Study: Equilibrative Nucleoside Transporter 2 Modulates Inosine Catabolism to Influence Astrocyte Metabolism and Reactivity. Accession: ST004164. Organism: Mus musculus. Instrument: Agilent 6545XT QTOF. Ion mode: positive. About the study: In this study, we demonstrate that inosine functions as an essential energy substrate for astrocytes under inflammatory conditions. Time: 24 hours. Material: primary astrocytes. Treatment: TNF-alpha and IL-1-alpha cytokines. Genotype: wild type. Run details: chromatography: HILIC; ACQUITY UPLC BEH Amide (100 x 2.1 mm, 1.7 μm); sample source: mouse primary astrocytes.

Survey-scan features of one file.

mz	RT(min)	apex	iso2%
234.917	13.14	2.5e2	-
79.054	13.15	6.0e2	-
112.076	13.15	5.6e2	-
253.227	13.15	3.0e2	-
251.126	13.16	3.3e2	-
245.197	13.17	2.7e2	-
169.133	13.19	4.3e2	-
55.054	13.19	2.7e2	-
320.873	13.20	2.8e2	-
115.076	13.20	5.2e2	-
99.044	13.21	5.7e2	-
96.080	13.21	4.0e2	-
102.091	13.21	3.4e2	-
111.055	13.21	2.9e2	-
198.196	13.23	3.2e2	-
127.075	13.24	5.7e2	-
109.064	13.25	4.4e2	-
213.992	13.25	2.9e2	-
111.044	13.25	3.3e2	-
130.142	13.28	3.3e2	-
138.127	13.28	3.2e2	-
152.107	13.29	3.6e2	-
193.122	13.30	2.9e2	-
123.055	13.31	3.1e2	-
111.055	13.31	2.6e2	-
137.097	13.32	3.8e2	-
255.195	13.32	3.1e2	-
110.096	13.33	3.9e2	-
128.070	13.33	3.1e2	-
124.076	13.34	6.6e2	-
159.168	13.34	3.4e2	-
180.101	13.35	3.5e2	-
211.133	13.35	3.8e2	-
155.108	13.38	3.5e2	-
463.317	13.39	3.2e2	-
123.117	13.40	3.1e2	-
141.091	13.40	2.6e2	-
96.080	13.41	4.3e2	-
239.127	13.41	3.2e2	-
214.180	13.42	4.5e2	-
88.112	13.43	3.3e2	-
152.107	13.44	2.6e2	-
100.082	13.45	4.4e2	-
111.044	13.46	3.3e2	-
109.064	13.48	5.2e2	-
55.054	13.48	3.9e2	-
169.133	13.49	3.7e2	-
437.302	13.49	2.8e2	-
174.160	13.49	2.5e2	-
130.142	13.50	4.0e2	-
237.195	13.51	5.3e2	-
118.122	13.52	4.0e2	-
306.857	13.52	3.4e2	-
110.059	13.53	3.2e2	-
170.118	13.54	3.7e2	-
128.070	13.54	3.2e2	-
108.044	13.55	3.6e2	-
123.055	13.58	3.0e2	-
110.096	13.61	4.0e2	-
204.225	13.61	3.5e2	-
55.054	13.61	2.8e2	-
111.044	13.63	3.4e2	-
463.316	13.63	3.2e2	-
180.102	13.63	2.9e2	-
170.118	13.68	4.0e2	-
485.429	13.68	3.1e2	-
184.180	13.69	4.0e2	-
88.112	13.69	3.3e2	-
85.065	13.69	3.0e2	-
152.107	13.69	2.8e2	-
136.062	13.70	3.6e2	-
169.133	13.70	3.1e2	-
89.059	13.72	2.9e2	-
128.071	13.72	2.7e2	-
437.302	13.73	2.8e2	-
113.115	13.74	2.9e2	-
107.086	13.75	3.3e2	-
123.055	13.76	3.6e2	-
239.127	13.76	2.8e2	-
253.227	13.77	2.5e2	-
109.064	13.78	4.3e2	-
138.128	13.80	2.9e2	-
176.875	13.81	3.0e2	-
123.117	13.81	2.9e2	-
124.076	13.82	5.9e2	-
73.084	13.84	3.2e2	-
180.101	13.84	2.8e2	-
124.025	13.84	2.8e2	-
181.124	13.85	3.1e2	-
100.083	13.86	3.8e2	-
107.086	13.87	2.6e2	-
214.179	13.88	2.5e2	-
153.138	13.89	5.1e2	-
222.113	13.89	4.8e2	-
153.091	13.89	3.1e2	-
169.134	13.91	3.2e2	-
372.829	13.93	3.7e2	-
100.083	13.94	3.6e2	-
174.160	13.94	3.2e2	-
265.002	13.95	2.3e2	-
77.038	13.96	3.3e2	-
101.060	13.96	3.0e2	-
74.096	14.02	1.2e3	-
110.071	14.04	4.5e2	-
170.128	14.04	3.1e2	-
153.091	14.04	2.5e2	-
274.910	14.06	3.4e2	-
425.362	14.06	3.1e2	-
463.316	14.06	2.6e2	-
102.128	14.08	4.3e2	-
101.060	14.09	2.7e2	-
94.065	14.09	4.3e2	-
174.160	14.10	3.0e2	-
75.092	14.12	4.0e2	-
112.095	14.13	5.1e2	-
77.039	14.14	3.8e2	-
96.081	14.16	3.4e2	-
93.070	14.18	2.7e2	-
162.899	14.19	3.2e2	-
124.076	14.19	4.6e2	-
79.054	14.19	3.3e2	-
483.414	14.21	3.6e2	-
146.926	14.23	4.0e2	-
174.160	14.24	3.4e2	-
113.060	14.24	2.5e2	-
82.065	14.27	3.5e2	-
195.138	14.28	3.0e2	-
217.104	14.29	3.3e2	-
485.429	14.30	4.5e2	-
91.054	14.30	3.2e2	-
391.284	14.31	2.5e2	-
82.065	14.34	3.8e2	-
120.982	14.34	3.5e2	-
81.913	14.36	3.8e2	-
262.981	14.38	2.9e2	-
91.054	14.40	3.4e2	-
120.982	14.42	3.5e2	-
110.071	14.43	3.4e2	-
123.091	14.43	3.2e2	-
195.138	14.44	3.7e2	-
184.920	14.44	3.0e2	-
156.139	14.45	3.4e2	-
124.076	14.47	5.1e2	-
94.065	14.48	3.2e2	-
77.038	14.48	2.5e2	-
195.123	14.49	3.5e2	-
97.065	14.50	4.7e2	-
82.914	14.51	4.2e2	-
91.054	14.51	3.3e2	-
118.122	14.54	3.7e2	-
119.088	14.54	3.1e2	-
99.044	14.54	2.6e2	-
388.803	14.55	2.7e2	-
425.362	14.56	2.9e2	-
372.829	14.58	5.2e2	-
123.055	14.58	2.3e2	-
213.208	14.58	3.2e2	-
94.065	14.58	2.8e2	-
184.920	14.59	3.0e2	-
169.133	14.59	2.7e2	-
146.926	14.61	4.6e2	-
121.101	14.62	4.4e2	-
393.285	14.63	3.2e2	-
109.101	14.65	3.5e2	-
97.065	14.67	6.4e2	-
110.071	14.68	4.2e2	-
121.101	14.70	3.6e2	-
169.133	14.70	2.8e2	-
91.054	14.70	2.6e2	-
118.122	14.71	4.1e2	-
184.920	14.71	3.2e2	-
156.139	14.74	3.7e2	-
119.087	14.74	3.5e2	-
217.104	14.74	3.3e2	-
101.060	14.74	2.8e2	-
96.080	14.75	3.7e2	-
78.956	14.76	3.4e2	-
241.002	14.78	4.0e2	-
139.075	14.79	4.3e2	-
485.429	14.80	2.8e2	-
140.002	14.80	2.4e2	-
77.038	14.81	3.3e2	-
112.076	14.82	3.2e2	-
99.044	14.83	3.2e2	-
118.122	14.83	3.2e2	-
121.101	14.84	3.5e2	-
195.122	14.88	3.6e2	-
140.002	14.88	3.0e2	-
169.133	14.88	2.9e2	-
124.076	14.90	5.6e2	-
113.060	14.91	3.9e2	-
393.285	14.93	2.9e2	-
79.054	14.93	2.6e2	-
78.956	14.95	3.3e2	-
172.182	14.95	2.8e2	-
162.899	14.96	3.6e2	-
91.054	14.96	3.0e2	-
93.070	14.97	3.1e2	-
142.123	14.98	2.8e2	-
94.065	14.98	2.7e2	-
